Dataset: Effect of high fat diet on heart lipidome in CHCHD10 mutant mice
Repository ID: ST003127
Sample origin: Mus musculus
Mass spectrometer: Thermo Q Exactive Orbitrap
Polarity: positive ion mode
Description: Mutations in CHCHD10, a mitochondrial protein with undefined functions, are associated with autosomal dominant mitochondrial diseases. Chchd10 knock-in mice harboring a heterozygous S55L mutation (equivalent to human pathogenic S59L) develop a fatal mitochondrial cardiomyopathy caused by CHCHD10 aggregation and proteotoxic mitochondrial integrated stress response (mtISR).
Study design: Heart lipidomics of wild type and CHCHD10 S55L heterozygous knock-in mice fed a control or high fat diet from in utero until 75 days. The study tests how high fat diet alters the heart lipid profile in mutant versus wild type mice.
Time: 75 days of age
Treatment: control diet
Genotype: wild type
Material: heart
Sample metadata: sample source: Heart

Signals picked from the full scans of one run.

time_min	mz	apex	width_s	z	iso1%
21.27	735.5314	3.8e5	9	-	-
21.27	604.6019	3.1e5	11	-	-
21.27	658.5788	2.6e5	7	-	-
21.29	908.6426	1.8e6	11	1	44
21.29	743.7043	3.6e5	7	1	70
21.29	900.6003	2.7e5	11	-	-
21.29	622.6128	2.7e5	7	-	-
21.29	677.5897	2.6e5	11	-	-
21.30	719.5577	1.4e6	14	1	47
21.30	878.6991	9.2e5	11	1	54
21.30	822.6722	6.4e5	12	-	-
21.30	704.6168	6.2e5	8	1	40
21.30	652.5505	5.3e5	6	-	-
21.30	921.6409	2.8e5	13	-	-
21.32	714.6024	3.9e6	9	1	53
21.32	1186.0168	3.1e6	10	1	83
21.32	607.4694	2.2e6	10	1	44
21.32	361.2732	1.2e6	10	1	23
21.32	678.5663	8.8e5	7	1	45
21.32	1160.0016	6.0e5	7	1	109
21.32	752.5042	4.7e5	10	-	-
21.32	676.5860	3.6e5	9	-	-
21.32	780.6681	3.6e5	6	-	-
21.32	829.6872	3.3e5	11	-	-
21.32	862.6325	3.1e5	7	-	-
21.32	854.6022	2.5e5	6	-	-
21.34	627.5341	1.9e6	8	1	42
21.34	654.6024	6.9e5	12	1	41
21.34	697.5753	3.4e5	9	-	-
21.34	718.6343	3.4e5	8	-	-
21.34	676.9988	3.4e5	40	-	-
21.34	392.2871	2.6e5	39	-	-
21.34	290.2683	2.5e5	43	-	-
21.34	668.6176	2.5e5	11	-	-
21.36	808.6196	4.1e6	10	1	50
21.36	912.7059	1.4e6	11	1	54
21.36	832.6188	1.0e6	14	1	78
21.36	702.4882	9.6e5	13	-	-
21.36	830.6024	9.5e5	12	1	52
21.36	646.5757	9.2e5	7	1	44
21.36	569.5136	8.1e5	8	1	28
21.36	287.2364	4.7e5	11	-	-
21.36	917.6616	3.3e5	15	-	-
21.36	814.5347	2.9e5	84	-	-
21.36	515.4120	2.6e5	35	-	-
21.36	676.4719	2.6e5	11	-	-
21.36	675.4683	2.4e5	11	-	-
21.38	725.3958	1.7e6	10	1	36
21.38	856.6771	1.7e6	10	1	46
21.38	918.6946	1.6e6	10	1	70
21.38	672.5630	4.8e5	10	-	-
21.38	895.6833	3.1e5	5	-	-
21.40	711.5138	6.5e5	10	1	47
21.40	651.5312	5.8e5	11	-	-
21.40	798.6340	4.9e5	12	1	56
21.40	701.4852	4.6e5	8	-	-
21.40	853.6861	3.8e5	12	-	-
21.40	746.3254	3.5e5	10	-	-
21.40	655.5646	2.7e5	8	-	-
21.42	265.2522	4.2e5	8	-	-
21.42	703.4901	3.8e5	12	-	-
21.42	311.2577	2.8e5	11	-	-
21.42	679.4798	2.7e5	11	-	-
21.44	834.5996	4.7e6	5	-	-
21.44	792.5527	3.0e6	5	1	47
21.44	768.5531	2.5e6	5	1	52
21.44	811.6024	2.2e6	5	1	70
21.44	728.5038	1.6e6	11	1	42
21.44	837.6179	1.2e6	5	-	-
21.44	776.5574	1.2e6	5	1	54
21.44	748.5262	1.0e6	5	-	-
21.44	680.6179	9.8e5	15	1	40
21.44	795.5724	8.3e5	5	-	-
21.44	388.3414	7.1e5	130	-	-
21.44	752.5623	6.5e5	12	1	40
21.44	744.5522	4.8e5	8	-	-
21.44	764.5229	4.2e5	5	-	-
21.44	785.5871	4.1e5	13	-	-
21.44	766.5356	4.1e5	7	-	-
21.44	774.5420	3.7e5	9	-	-
21.44	570.4572	3.0e5	78	-	-
21.44	694.6330	2.6e5	11	-	-
21.44	774.6577	2.6e5	8	-	-
21.44	415.2108	2.5e5	15	-	-
21.46	365.3045	8.0e5	9	1	33
21.48	712.6089	4.6e5	22	1	48
21.48	598.5588	3.1e5	6	-	-
21.48	1071.3276	2.8e5	11	1	83
21.48	704.5816	2.6e5	11	-	-
21.50	746.6069	5.6e6	8	1	61
21.50	629.5495	2.8e6	17	1	49
21.50	647.5595	1.9e6	9	1	46
21.50	810.6367	1.3e6	8	1	39
21.50	367.3201	1.1e6	9	1	27
21.50	751.5623	7.6e5	15	-	-
21.50	700.5862	4.4e5	7	-	-
21.50	767.5372	3.4e5	8	-	-
21.50	1185.0702	2.6e5	7	1	89
21.52	685.5163	2.6e6	9	1	47
21.52	746.6410	2.2e6	11	1	46
21.52	740.6156	5.1e5	12	1	44
21.52	834.6357	4.8e5	12	1	55
21.52	854.6978	4.7e5	12	-	-
21.52	996.7308	4.5e5	9	1	85
21.52	754.5193	3.1e5	8	1	48
21.52	690.6476	2.7e5	11	-	-
21.54	668.5940	5.1e6	11	1	46
21.54	632.5373	3.6e6	9	1	36
21.54	337.2730	3.2e6	8	1	22
21.54	695.7011	2.7e6	8	1	57
21.54	681.6854	2.3e6	8	1	46
21.54	638.6160	1.7e6	15	1	41
21.54	1188.1554	1.5e6	6	1	81
21.54	652.6341	1.4e6	8	1	41
21.54	558.5606	1.3e6	9	1	44
21.54	974.7494	7.3e5	8	1	50
21.54	684.5717	6.5e5	13	1	58
21.54	667.6657	6.5e5	8	1	45
21.54	747.7322	5.5e5	9	1	72
21.54	733.7165	4.6e5	9	-	-
21.54	701.5412	4.2e5	8	1	62
21.54	706.6329	3.4e5	8	1	44
21.54	552.5712	3.0e5	8	-	-
21.56	578.6587	8.7e5	9	1	49
21.56	772.6565	5.8e5	14	-	-
21.56	579.5345	5.2e5	7	1	43
21.56	264.2681	3.7e5	8	-	-
21.58	758.6040	3.9e6	11	1	50
21.58	781.5904	6.1e5	12	-	-
21.58	742.6170	4.1e5	17	1	43
21.58	802.5707	2.8e5	12	1	55
21.58	561.5237	2.7e5	11	-	-
21.60	726.6238	7.2e5	20	1	57
21.60	754.5699	5.8e5	8	1	38
21.62	714.6024	3.1e6	9	1	51
21.62	732.5888	2.0e6	9	1	49
21.62	721.7169	1.5e6	8	1	47
21.62	707.7012	1.4e6	8	1	51
21.62	579.5808	1.1e6	13	1	33
21.62	719.5579	9.8e5	9	1	47
21.62	584.5758	4.6e5	8	1	47
21.62	626.6068	4.3e5	14	1	46
21.62	731.5770	2.6e5	13	-	-
21.64	818.6619	5.1e6	11	1	48
21.64	894.6930	2.7e6	9	1	63
21.64	841.7147	2.0e6	12	1	62
21.64	658.5527	1.7e6	11	1	53
21.64	664.6323	1.2e6	11	1	39
21.64	866.6597	7.9e5	16	1	49
21.64	852.6863	7.5e5	7	-	-
21.64	678.6503	6.6e5	11	1	51
21.64	1052.7880	4.9e5	9	1	54
21.64	693.6851	4.3e5	9	1	53
21.64	863.6956	3.5e5	9	-	-
21.64	735.5316	3.0e5	8	-	-
21.64	736.5382	2.5e5	14	-	-
21.64	921.7117	2.4e5	11	-	-
21.66	803.6988	3.9e6	9	1	43
21.66	693.5417	2.5e6	8	1	55
21.66	874.6518	1.8e6	12	1	50
21.66	709.5150	7.3e5	9	1	57
21.66	830.7063	6.8e5	8	1	75
21.66	575.5031	6.3e5	11	1	50
21.66	896.6369	6.2e5	14	1	74
21.66	743.7042	5.1e5	12	1	53
21.66	895.6379	4.1e5	13	-	-
21.66	826.6822	3.0e5	9	-	-
21.68	798.6805	1.7e6	9	1	55
21.68	1026.7722	1.3e6	9	1	55
21.68	780.6668	5.5e5	9	1	66
21.68	914.6160	3.3e5	11	1	57
21.70	853.6536	3.8e6	8	1	56
21.70	905.6678	9.1e5	11	1	52
21.70	752.6388	8.8e5	16	1	52
21.70	768.6274	7.5e5	9	1	67
21.70	774.6340	5.1e5	12	1	64
21.70	1024.7648	5.0e5	8	1	62
21.70	1031.7269	4.8e5	11	1	69
21.70	880.1706	2.7e5	8	2	139
21.70	729.6885	2.7e5	8	-	-
21.70	938.6326	2.6e5	9	-	-
21.70	899.6493	2.5e5	8	1	69
21.70	930.7755	2.4e5	32	1	77
21.72	760.6194	1.4e6	11	1	54
21.72	838.1820	9.8e5	9	1	27
21.72	784.6196	6.8e5	19	1	47
21.72	783.6080	5.1e5	12	-	-
21.72	757.5933	2.7e5	19	-	-
21.72	898.6367	2.5e5	8	-	-
21.74	922.6580	2.3e6	12	1	55
21.74	598.5585	5.0e5	9	1	39
21.74	779.6571	4.2e5	12	-	-
21.74	363.2887	3.7e5	7	-	-
21.76	870.6931	6.1e6	10	1	62
21.76	740.6408	1.4e6	7	1	46
21.76	745.5960	3.6e5	9	-	-
21.76	760.6563	3.6e5	13	1	78
21.76	1074.7869	3.5e5	6	1	49
21.78	670.5760	1.7e6	8	1	43
21.78	676.5863	1.1e6	8	1	46
